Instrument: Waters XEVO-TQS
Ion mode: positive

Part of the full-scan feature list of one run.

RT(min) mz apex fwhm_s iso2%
5.70 666.784 6.0e6 25 -
5.75 798.063 1.0e7 615 -
5.75 445.757 9.4e6 393 -
5.75 608.152 6.5e6 204 -
5.80 666.592 9.0e6 691 -
5.80 150.060 8.6e6 32 -
5.80 578.772 7.6e6 51 -
5.80 652.062 7.2e6 66 -
5.80 798.703 6.6e6 76 -
5.80 696.292 6.4e6 41 -
5.85 540.494 8.3e6 223 -
5.85 578.900 6.4e6 66 -
5.85 799.023 6.2e6 25 -
5.91 798.511 8.5e6 438 -
5.91 798.767 6.9e6 44 -
5.91 564.050 6.3e6 76 -
5.96 798.127 9.6e6 431 -
6.01 562.129 8.1e6 92 -
6.01 608.344 6.9e6 32 -
6.06 518.282 6.7e6 47 -
6.06 695.908 6.1e6 41 -
6.12 695.972 6.8e6 25 -
6.17 540.110 7.8e6 22 -
6.17 584.085 6.9e6 44 -
6.17 474.370 6.7e6 19 -
6.17 139.625 6.4e6 25 -
6.22 584.533 6.5e6 41 -
6.28 584.597 6.5e6 66 -
6.33 534.669 7.0e6 207 -
6.33 606.296 6.1e6 47 -
6.38 326.433 6.6e6 35 -
6.38 515.978 6.1e6 22 -
6.43 534.605 8.5e6 473 -
6.49 622.682 9.1e6 321 -
6.49 754.538 7.8e6 346 -
6.49 518.154 7.6e6 115 -
6.49 387.952 7.0e6 51 -
6.49 518.410 6.9e6 38 -
6.49 539.790 6.7e6 41 -
6.49 519.946 6.3e6 22 -
6.54 797.871 8.7e6 400 -
6.54 754.602 7.3e6 248 -
6.54 623.002 7.2e6 172 -
6.54 666.784 6.8e6 166 -
6.54 622.938 6.6e6 194 -
6.54 326.113 6.5e6 47 -
6.54 357.993 6.4e6 121 -
6.59 518.346 7.4e6 89 -
6.59 608.024 6.8e6 194 -
6.59 388.528 6.3e6 35 -
6.64 446.461 9.2e6 738 -
6.64 540.110 6.8e6 134 -
6.64 622.810 6.7e6 210 -
6.64 607.960 6.2e6 44 -
6.70 797.807 8.3e6 273 -
6.70 606.232 8.3e6 60 -
6.70 564.114 7.0e6 191 -
6.70 564.178 6.7e6 191 -
6.70 623.323 6.5e6 35 -
6.75 579.220 8.0e6 70 -
6.75 608.216 7.4e6 254 -
6.80 446.525 7.5e6 308 -
6.80 564.370 6.7e6 19 -
6.80 496.326 6.7e6 51 -
6.80 540.238 6.6e6 147 -
6.80 474.306 6.4e6 52 -
6.80 711.206 6.4e6 153 -
6.86 753.706 7.5e6 283 -
6.86 752.426 6.6e6 39 -
6.91 578.644 8.6e6 520 -
6.91 578.708 8.0e6 238 -
6.91 518.218 7.4e6 38 -
6.91 622.746 7.1e6 226 -
6.96 607.896 7.1e6 140 -
6.96 607.832 6.6e6 35 -
6.96 622.875 6.5e6 137 -
7.01 666.720 7.1e6 371 -
7.01 578.772 6.8e6 159 -
7.07 118.433 6.3e6 131 -
7.07 652.062 6.1e6 36 -
7.07 667.296 6.1e6 106 -
7.12 651.870 6.4e6 140 -
7.17 753.834 1.0e7 523 -
7.17 652.318 6.6e6 74 -
7.22 797.935 9.8e6 359 -
7.22 540.430 7.6e6 181 -
7.22 797.743 7.0e6 194 -
7.22 608.280 6.7e6 292 -
7.22 563.986 6.6e6 137 -
7.22 628.443 6.5e6 80 -
7.22 564.242 6.2e6 143 -
7.28 118.241 1.8e7 194 -
7.28 118.305 1.5e7 286 -
7.28 445.629 7.4e6 96 -
7.28 562.386 7.0e6 147 -
7.28 388.272 6.3e6 39 -
7.28 422.008 6.2e6 20 -
7.28 753.642 6.1e6 128 -
7.28 563.858 6.0e6 39 -
7.28 520.267 6.0e6 39 -
